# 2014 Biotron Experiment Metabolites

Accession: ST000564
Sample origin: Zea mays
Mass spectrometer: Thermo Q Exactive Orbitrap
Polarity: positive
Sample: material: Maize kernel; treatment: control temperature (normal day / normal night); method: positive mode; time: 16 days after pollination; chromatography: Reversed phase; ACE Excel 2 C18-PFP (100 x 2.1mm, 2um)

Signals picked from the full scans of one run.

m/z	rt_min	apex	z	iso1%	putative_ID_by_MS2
129.0548	0.81	5.3e6	-	-
111.0446	0.81	1.5e6	-	-
170.0572	0.81	7.7e5	-	-
291.0834	0.81	7.3e5	-	-
130.0503	0.82	8.5e7	1	6
102.0556	0.82	2.2e7	1	5
180.0869	0.82	1.8e7	1	7
203.0524	0.82	1.7e7	1	7
186.0164	0.82	1.2e7	1	5
326.1262	0.82	6.0e6	1	14
84.0451	0.82	5.5e6	1	5
170.0427	0.82	2.5e6	-	-
408.0901	0.82	2.0e6	1	15
149.0579	0.82	1.8e6	-	-
223.9723	0.82	1.4e6	-	-
252.1082	0.82	1.4e6	1	7
144.0661	0.82	1.4e6	-	-
201.0164	0.82	1.3e6	-	-
148.0608	0.83	4.9e8	1	6
296.0667	0.83	4.8e6	1	10
258.1097	0.83	4.7e6	1	10
122.0276	0.83	1.9e6	-	-
164.0922	0.83	1.2e6	-	-
131.0341	0.83	9.1e5	-	-
351.0677	0.84	4.8e7	1	12
460.1671	0.84	1.5e7	1	19
176.1033	0.84	9.9e6	1	6
330.1401	0.84	9.2e6	1	13
335.0941	0.84	7.0e6	1	14
214.0591	0.84	3.4e6	-	-
402.1618	0.84	3.0e6	1	18
117.0552	0.84	2.2e6	-	-
159.0767	0.84	2.2e6	-	-
158.1652	0.84	2.0e6	-	-
166.0531	0.84	1.8e6	-	-
383.0952	0.84	1.3e6	-	-
181.0708	0.84	1.2e6	-	-
647.1996	0.84	1.0e6	-	-
663.1771	0.84	9.8e5	-	-
76.0402	0.84	7.7e5	-	-
313.1135	0.84	7.6e5	-	-
277.0910	0.84	6.9e5	-	-
189.1352	0.85	4.0e7	1	8
146.0815	0.85	3.7e6	-	-
446.1513	0.85	1.5e6	1	19
309.1291	0.85	1.4e6	-	-
90.0922	0.85	8.6e5	-	-
266.0649	0.85	8.3e5	-	-
87.0448	0.86	5.1e6	1	6
135.0476	0.86	3.8e6	-	-
86.0609	0.86	3.8e6	-	-
103.0397	0.86	1.9e6	-	-
79.0188	0.86	7.2e5	-	-
104.1076	0.87	5.1e8	1	6
221.1865	0.87	3.5e7	-	-
118.0866	0.87	2.3e7	1	5
105.1046	0.87	2.0e6	-	-
166.0865	0.87	1.0e6	-	-
90.5265	0.87	8.3e5	-	-
291.1308	0.87	7.6e5	-	-
200.0761	0.88	9.7e5	-	-
116.0710	0.89	2.4e8	1	5
127.0393	0.89	7.0e7	1	6
360.1497	0.89	4.8e7	1	13
381.0779	0.89	4.5e7	1	15
145.0496	0.89	3.6e7	1	6
325.1118	0.89	2.8e7	1	13
85.0290	0.89	2.7e7	1	5
432.1695	0.89	2.2e7	1	17
97.0289	0.89	1.7e7	1	5
490.1777	0.89	1.6e7	1	19
342.1388	0.89	1.2e7	1	11	Difructose anhydride III, C12H20O10 [M+NH4]+
134.0815	0.89	9.4e6	1	6
163.0605	0.89	8.6e6	1	7
458.1884	0.89	8.1e6	1	17
289.0917	0.89	7.1e6	1	13	C12H17O8+
204.0869	0.89	6.3e6	1	8
109.0291	0.89	5.8e6	1	8
205.1182	0.89	5.4e6	1	9
161.0920	0.89	5.3e6	1	9
129.0661	0.89	5.1e6	-	-
522.2028	0.89	4.6e6	1	18
399.1456	0.89	4.1e6	1	20
99.0447	0.89	4.0e6	1	4
527.1616	0.89	3.8e6	1	23
446.1870	0.89	3.5e6	-	-
276.1202	0.89	3.5e6	1	9
543.1345	0.89	3.2e6	1	20
222.0973	0.89	3.1e6	-	-
343.1224	0.89	2.7e6	1	11
448.1650	0.89	2.7e6	1	18
271.0810	0.89	2.6e6	-	-
259.0822	0.89	2.4e6	1	12
115.0395	0.89	2.4e6	-	-
70.0660	0.89	2.3e6	-	-
462.1821	0.89	2.3e6	1	16
148.0966	0.89	2.1e6	-	-
405.0110	0.89	2.1e6	1	13
168.0660	0.89	2.0e6	-	-
179.0484	0.89	1.8e6	-	-
